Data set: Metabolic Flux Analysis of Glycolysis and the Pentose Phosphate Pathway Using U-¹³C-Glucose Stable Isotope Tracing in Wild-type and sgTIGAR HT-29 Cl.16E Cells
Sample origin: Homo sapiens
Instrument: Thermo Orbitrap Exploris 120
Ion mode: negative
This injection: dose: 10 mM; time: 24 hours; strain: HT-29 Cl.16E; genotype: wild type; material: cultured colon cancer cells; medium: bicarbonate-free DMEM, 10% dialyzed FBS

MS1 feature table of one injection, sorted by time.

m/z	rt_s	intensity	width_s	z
265.043	234	4.5e5	3	-
113.024	234	2.7e5	3	-
405.171	234	2.1e5	3	-
159.965	235	5.5e5	10	-
672.835	235	2.3e5	7	-
223.020	235	4.1e5	9	-
200.054	235	2.7e5	4	-
89.024	235	1.2e6	5	-
112.986	235	3.9e5	11	-
85.029	235	2.6e5	4	-
221.031	235	1.1e6	3	1
217.003	235	6.0e5	18	1
119.017	235	4.8e5	3	1
83.025	235	2.2e5	10	-
134.047	236	3.6e5	18	-
235.974	236	3.1e5	7	-
242.044	237	7.0e5	3	1
112.052	237	4.5e5	30	-
201.026	238	1.3e6	10	-
168.989	238	5.8e5	3	1
209.077	239	2.5e5	2	-
105.019	239	2.9e5	5	-
85.004	240	4.8e5	12	-
154.947	240	2.9e5	5	-
116.973	241	3.5e5	11	-
162.940	241	2.8e5	9	-
172.958	241	2.1e5	5	-
168.989	241	5.4e5	1	-
108.029	241	3.0e5	6	-
89.024	241	9.6e5	6	-
154.947	241	2.9e5	5	-
118.051	242	1.2e6	5	-
135.030	242	3.8e5	1	-
116.929	242	3.4e5	3	-
131.054	242	3.1e5	1	-
172.958	242	2.1e5	5	-
158.939	242	2.3e5	6	-
154.062	242	8.6e5	3	-
231.002	242	6.2e5	3	1
215.029	243	1.6e6	3	1
212.054	243	1.1e6	3	1
283.091	243	6.6e5	2	1
228.028	243	4.5e5	3	1
299.065	243	4.0e5	2	1
188.010	243	2.9e5	4	-
271.091	243	2.8e5	3	1
128.035	243	1.5e6	13	-
168.989	243	6.1e5	2	-
91.059	243	3.7e5	6	-
89.024	243	8.8e5	1	-
90.055	243	3.5e5	5	-
168.989	244	6.0e5	3	-
167.021	244	5.1e5	1	-
143.991	244	3.9e5	10	-
116.973	244	3.4e5	4	-
223.020	245	2.1e5	1	-
208.985	245	4.2e5	1	-
203.029	245	3.5e5	8	-
224.021	245	1.0e6	3	-
146.966	245	6.3e5	7	-
194.906	245	2.1e5	7	-
88.040	246	1.3e6	1	-
167.021	246	1.1e6	2	1
121.033	246	5.1e5	2	-
112.923	246	2.6e5	10	-
79.957	246	9.5e5	1	-
224.959	246	4.4e5	2	-
302.014	246	2.8e5	2	-
265.048	246	2.1e5	2	-
118.051	246	1.2e6	3	-
286.040	246	1.0e6	2	-
89.024	247	9.8e5	4	-
168.989	247	6.9e5	4	-
743.942	247	2.7e5	2	-
134.895	247	8.4e5	1	-
154.062	247	7.1e5	5	-
596.945	247	5.3e5	2	-
128.035	247	1.5e6	4	-
90.047	247	1.5e6	1	-
138.040	247	9.7e5	4	-
75.009	247	9.1e5	4	1
121.033	247	8.6e5	2	-
558.989	247	6.4e5	2	-
209.155	247	5.8e5	3	-
771.063	247	2.4e5	2	-
193.082	247	2.1e5	2	-
249.022	248	1.9e6	2	1
134.895	248	1.8e6	2	-
499.051	248	7.4e5	2	-
136.892	248	6.1e5	2	-
221.966	248	5.4e5	3	-
125.005	248	4.8e5	3	-
374.037	248	4.4e5	2	-
141.048	248	3.2e5	3	-
574.963	248	3.0e5	2	-
809.018	248	2.8e5	2	-
749.081	248	2.8e5	2	-
191.020	248	2.6e5	1	-
106.981	248	2.6e5	2	-
624.066	248	2.5e5	1	-
135.895	248	2.4e5	2	-
205.922	248	2.3e5	2	-
684.004	248	2.1e5	2	-
662.022	248	2.1e5	1	-
125.007	248	9.4e5	3	-
433.975	248	6.5e5	2	-
521.033	248	6.0e5	2	-
537.007	248	5.8e5	2	1
133.014	248	3.8e5	2	-
411.993	248	3.4e5	2	-
630.121	248	3.1e5	1	-
92.047	248	2.8e5	2	-
117.019	248	2.6e5	3	-
646.048	248	2.5e5	2	-
787.037	248	2.3e5	2	-
449.948	248	2.3e5	2	-
115.004	248	2.2e5	2	-
641.091	248	2.2e5	22	-
560.985	248	2.1e5	2	-
130.062	248	1.2e6	2	-
116.929	248	7.2e5	7	-
112.052	248	6.3e5	3	-
293.033	248	5.8e5	3	-
108.029	248	4.6e5	4	-
105.019	248	4.1e5	4	-
396.019	248	3.9e5	2	-
598.942	248	2.3e5	2	-
229.987	248	2.1e5	2	-
268.094	248	2.1e5	1	-
418.001	248	7.9e5	3	-
89.044	248	7.8e5	3	-
580.971	248	6.5e5	3	-
116.072	248	5.4e5	3	-
543.015	248	5.1e5	2	-
253.145	248	3.3e5	3	-
440.029	248	2.3e5	3	-
269.139	248	2.2e5	2	-
119.976	248	2.1e5	2	-
385.131	249	1.8e6	2	-
89.024	249	1.3e6	2	-
72.009	249	7.7e5	1	-
564.997	249	5.1e5	1	-
424.055	249	4.1e5	2	-
587.026	249	2.7e5	3	-
272.003	249	2.5e5	1	-
727.968	249	2.4e5	1	-
286.040	249	1.5e6	1	-
358.112	249	1.4e6	1	-
446.147	249	1.3e6	1	-
442.133	249	9.2e5	1	-
283.114	249	8.9e5	2	-
449.146	249	6.1e5	1	-
85.004	249	4.3e5	5	-
374.094	249	4.0e5	2	-
112.986	249	4.0e5	7	-
360.109	249	3.7e5	1	-
347.075	249	3.5e5	1	-
146.966	249	3.1e5	1	-
181.966	249	2.9e5	2	-
571.052	249	2.9e5	1	-
298.130	249	2.7e5	4	-
210.981	249	2.4e5	1	-
279.055	249	2.0e5	1	-
244.102	249	1.6e6	1	-
215.065	249	1.4e6	3	-
440.190	249	1.1e6	1	-
201.026	249	1.0e6	4	-
112.052	249	8.1e5	1	-
159.002	249	7.0e5	1	-
119.017	249	6.4e5	1	-
149.046	249	5.8e5	1	-
161.046	249	4.1e5	2	-
89.043	249	3.8e5	2	-
105.038	249	3.3e5	1	-
71.014	249	2.3e5	2	-
170.043	250	1.0e6	1	-
73.030	250	2.4e5	2	-
724.109	250	2.0e6	1	-
622.081	250	1.8e6	1	-
806.112	250	1.6e6	2	-
616.026	250	1.3e6	1	-
288.014	250	8.6e5	1	-
564.137	250	6.3e5	1	-
341.094	250	1.7e6	2	-
704.084	250	1.5e6	1	-
698.029	250	1.4e6	2	-
176.010	250	1.1e6	2	-
118.970	250	1.1e6	7	-
915.115	250	9.6e5	1	-
308.031	250	8.0e5	2	-
810.146	250	6.8e5	1	-
646.140	250	6.2e5	1	-
740.003	250	6.1e5	1	-
127.001	251	1.4e6	7	-
772.997	251	1.3e6	6	-
76.897	251	1.0e6	3	-
86.009	251	8.9e5	2	-
550.048	251	8.3e5	2	-
447.035	251	8.1e5	1	-
282.976	251	1.8e6	3	-
